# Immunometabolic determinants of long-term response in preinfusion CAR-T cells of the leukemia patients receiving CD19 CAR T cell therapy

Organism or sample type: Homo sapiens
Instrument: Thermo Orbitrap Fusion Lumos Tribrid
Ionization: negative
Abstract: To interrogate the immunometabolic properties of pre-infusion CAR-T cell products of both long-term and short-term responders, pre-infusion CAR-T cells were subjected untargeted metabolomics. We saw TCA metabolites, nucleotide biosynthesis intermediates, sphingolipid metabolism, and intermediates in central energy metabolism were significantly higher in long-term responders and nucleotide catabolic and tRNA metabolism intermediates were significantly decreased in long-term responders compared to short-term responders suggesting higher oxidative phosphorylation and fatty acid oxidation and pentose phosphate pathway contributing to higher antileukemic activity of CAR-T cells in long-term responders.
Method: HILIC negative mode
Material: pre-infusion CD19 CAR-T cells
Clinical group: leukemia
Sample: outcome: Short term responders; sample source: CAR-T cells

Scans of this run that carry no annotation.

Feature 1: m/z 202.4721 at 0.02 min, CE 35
-----
58.9104; 984
61.9426; 940
70.0379; 999
189.0494; 993
-----

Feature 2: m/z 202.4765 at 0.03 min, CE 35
-----
59.0135; 474
61.9881; 60
97.9463; 41
99.9255; 999
100.9257; 146
107.9314; 32
114.9489; 30
116.9282; 963
117.9284; 142
130.9310; 53
141.9361; 585
142.9363; 80
159.8937; 176
160.8925; 232
-----

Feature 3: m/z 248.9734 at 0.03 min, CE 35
-----
248.9418; 7
248.9726; 999
248.9965; 5
249.0028; 6
-----

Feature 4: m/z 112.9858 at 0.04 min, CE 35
-----
68.9954; 999
112.9853; 29
-----

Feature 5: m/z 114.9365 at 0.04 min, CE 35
-----
59.0136; 17
68.9955; 19
71.0136; 43
71.0500; 22
97.9310; 552
114.9352; 999
-----

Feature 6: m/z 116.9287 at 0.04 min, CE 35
-----
99.9256; 999
116.9282; 903
-----

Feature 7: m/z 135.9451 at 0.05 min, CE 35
-----
109.9416; 999
135.9445; 287
-----

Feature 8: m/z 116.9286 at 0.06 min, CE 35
-----
100.9255; 999
-----

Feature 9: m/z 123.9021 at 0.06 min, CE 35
-----
95.0135; 7
123.9016; 999
-----

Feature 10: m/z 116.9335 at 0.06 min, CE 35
-----
99.9255; 999
-----

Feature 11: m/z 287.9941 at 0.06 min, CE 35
-----
59.0135; 999
60.0169; 123
143.9516; 26
144.9518; 39
203.9726; 43
204.9735; 96
212.0472; 24
228.9738; 89
-----

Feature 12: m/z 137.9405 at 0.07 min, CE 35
-----
108.0215; 39
111.9372; 999
137.9402; 286
-----

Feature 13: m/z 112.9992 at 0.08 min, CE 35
-----
68.9955; 999
-----

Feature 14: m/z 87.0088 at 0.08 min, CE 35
-----
50.7149; 77
55.7885; 65
56.6108; 53
59.0137; 68
61.3654; 61
72.6674; 54
81.1234; 51
85.3672; 54
87.0084; 999
-----

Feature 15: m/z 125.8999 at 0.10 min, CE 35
-----
55.0187; 12
61.9882; 22
70.0296; 8
82.9495; 8
83.0361; 16
123.1196; 7
125.8995; 999
-----

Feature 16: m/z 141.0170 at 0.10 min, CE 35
-----
59.0135; 999
69.0343; 21
-----

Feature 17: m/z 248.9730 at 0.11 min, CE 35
-----
248.9421; 6
248.9727; 999
249.0034; 6
-----

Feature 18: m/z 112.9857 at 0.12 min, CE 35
-----
68.9955; 999
112.9853; 30
-----

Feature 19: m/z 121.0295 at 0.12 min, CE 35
-----
59.0135; 842
60.0169; 33
61.0178; 277
77.0543; 107
78.9666; 30
91.0187; 24
92.0264; 289
93.0342; 73
121.0291; 999
-----

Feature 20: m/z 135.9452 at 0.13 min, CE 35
-----
109.9417; 999
135.9447; 316
-----

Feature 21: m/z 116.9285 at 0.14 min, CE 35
-----
100.9256; 999
-----

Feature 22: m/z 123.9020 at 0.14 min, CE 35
-----
52.0190; 7
54.0343; 8
63.0131; 7
66.0348; 8
88.9294; 7
94.0295; 14
95.0247; 11
123.9016; 999
-----

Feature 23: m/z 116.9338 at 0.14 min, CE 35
-----
99.9255; 999
-----

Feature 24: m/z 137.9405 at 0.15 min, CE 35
-----
108.0213; 28
111.9371; 999
137.9400; 285
-----

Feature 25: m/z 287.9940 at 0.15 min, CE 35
-----
59.0135; 999
60.0168; 128
143.9515; 27
144.9517; 46
203.9724; 30
204.9731; 100
228.9737; 83
-----

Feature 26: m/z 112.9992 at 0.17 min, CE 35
-----
68.9955; 999
-----

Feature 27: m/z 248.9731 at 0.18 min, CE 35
-----
248.9421; 6
248.9727; 999
-----

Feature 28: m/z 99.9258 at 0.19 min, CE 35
-----
55.0186; 32
59.0135; 999
72.9928; 76
99.9254; 199
-----

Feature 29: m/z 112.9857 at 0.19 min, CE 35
-----
68.9954; 999
112.9852; 34
-----

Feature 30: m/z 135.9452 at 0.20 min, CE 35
-----
109.9417; 999
135.9447; 332
-----
